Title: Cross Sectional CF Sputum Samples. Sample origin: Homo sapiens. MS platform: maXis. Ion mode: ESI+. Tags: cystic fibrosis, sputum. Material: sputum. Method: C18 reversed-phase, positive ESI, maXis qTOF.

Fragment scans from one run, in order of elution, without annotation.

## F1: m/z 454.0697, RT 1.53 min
strong (>30%): 256.0567 255.0545
medium (5-30%): 356.0994 281.0980 270.1026 270.0669 268.1329 257.0533 254.1571 253.1598 253.0409 244.0984 213.0613 212.0151 211.0633 207.0258 183.1087 171.1118 166.1095 166.0418 155.0798 152.0817 126.0122 124.0867 120.0828 113.9144 104.1081 73.0776

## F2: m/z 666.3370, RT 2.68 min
strong (>30%): 245.1324 244.1293
medium (5-30%): 662.8195 558.2300 551.1519 527.3294 489.2682 438.1646 435.0809 429.2503 415.1468 408.2255 397.1442 363.1374 354.1799 311.6623 264.1345 255.0516 243.1459 228.1735 228.1456 227.0777 201.1813 157.0715 155.0828 147.0743 110.0649 57.9360

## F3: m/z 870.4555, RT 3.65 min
strong (>30%): 870.4615 629.3294 628.3282 497.2383 398.1683
medium (5-30%): 740.3674 739.3688 722.3729 721.3588 688.1808 640.2803 626.3040 622.2783 610.3032 543.7241 479.2403 400.1815 399.1689 380.1411 370.1629 359.2399 341.2086 326.1772 287.1325 213.0891 204.0874 155.1144 126.0542

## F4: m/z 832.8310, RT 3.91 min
strong (>30%): 229.1553
medium (5-30%): 696.1979 670.3428 654.8642 652.2673 641.3624 573.1229 570.2759 535.2880 529.2434 513.1287 495.2837 479.2590 438.2337 409.1616 400.1882 383.2178 378.1938 343.1953 327.1650 261.0643 242.1177 232.1754 231.1678 230.1570 187.1120 130.0468 120.0834

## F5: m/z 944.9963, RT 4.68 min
strong (>30%): 944.9875 942.4498 928.9203 914.3944 886.0349 774.7111 767.9941 742.1830 700.9268 656.9977 654.0610 630.2552 628.3702 624.1517 610.9227 592.9559 571.1072 555.8799 532.2581 489.8090 484.7451 433.4117 428.0237 416.2166 389.6882 347.0546 251.1269 168.0417

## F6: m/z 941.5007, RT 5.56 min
strong (>30%): 937.9634 926.4802 923.1553 921.4407 903.9294 869.3214 849.4557 817.4969 801.9133 654.0050 646.3713 636.3080 627.2942 604.8843 562.3382 490.2753 400.2360 368.1332 361.8442 322.0579 304.1695 303.0231 301.9375 292.1053 266.1314 189.1234 168.0442 86.0958

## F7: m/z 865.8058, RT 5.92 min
strong (>30%): 453.1654
medium (5-30%): 793.3410 771.7928 723.4088 629.0534 625.0065 540.1378 534.6448 499.3094 456.1835 454.1677 453.2547 440.9474 438.1910 437.1949 410.8203 403.0968 392.9522 372.1881 337.0586 293.1087 287.1663 218.1078 176.0960 159.0960 151.8980 136.0749 116.0931

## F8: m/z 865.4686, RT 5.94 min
strong (>30%): 454.1720 453.1650
medium (5-30%): 787.9471 774.6950 716.6346 637.7636 626.9761 605.8973 555.5851 490.6720 463.9564 462.2410 448.2364 441.4318 440.2006 438.1944 437.1903 429.1969 390.9688 364.9405 305.1587 230.1446 229.1445 211.1390 152.1651 136.0680 122.0294 104.0493

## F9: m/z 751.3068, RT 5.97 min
strong (>30%): 438.1984 437.1938 337.1067
medium (5-30%): 688.3581 593.4160 545.2640 481.9307 481.7518 417.0201 396.7164 370.7277 348.9793 340.2777 315.1779 291.7726 271.1523 262.8469 246.0901 240.0868 226.0316 215.1176 206.9971 184.0788 159.1411 143.8943 136.0795 136.0285 86.0958

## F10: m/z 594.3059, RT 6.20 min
strong (>30%): 329.1354 311.1233 142.9379
medium (5-30%): 553.6188 531.2947 513.2373 491.2489 438.2424 437.1920 358.8708 352.1580 350.8908 348.9423 340.1459 338.2531 337.2849 331.1433 313.1185 312.1252 311.2027 293.1359 291.1313 270.0210 252.0540 243.0561 239.0224 180.0938 129.1056

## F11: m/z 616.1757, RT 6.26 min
strong (>30%): 616.1736 557.1641
medium (5-30%): 614.1844 597.3829 595.3635 568.2929 561.8852 558.1589 557.3660 556.1675 555.1645 550.1015 544.1591 532.7886 516.3034 477.2720 475.0727 468.0623 337.2686 311.1216 307.9913 304.9116 203.1907 187.0936 173.0203 160.0877 113.1222 84.0441

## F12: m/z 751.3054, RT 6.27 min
strong (>30%): 437.1921 337.1032
medium (5-30%): 624.3198 619.1797 617.1879 616.1710 598.3307 484.2463 464.3196 441.7276 439.1996 438.1922 424.1743 370.0844 338.1014 337.2004 337.1639 336.2119 335.1993 323.1609 317.1604 311.1917 262.2410 219.0773 195.0841 184.0761 177.1022 177.0123
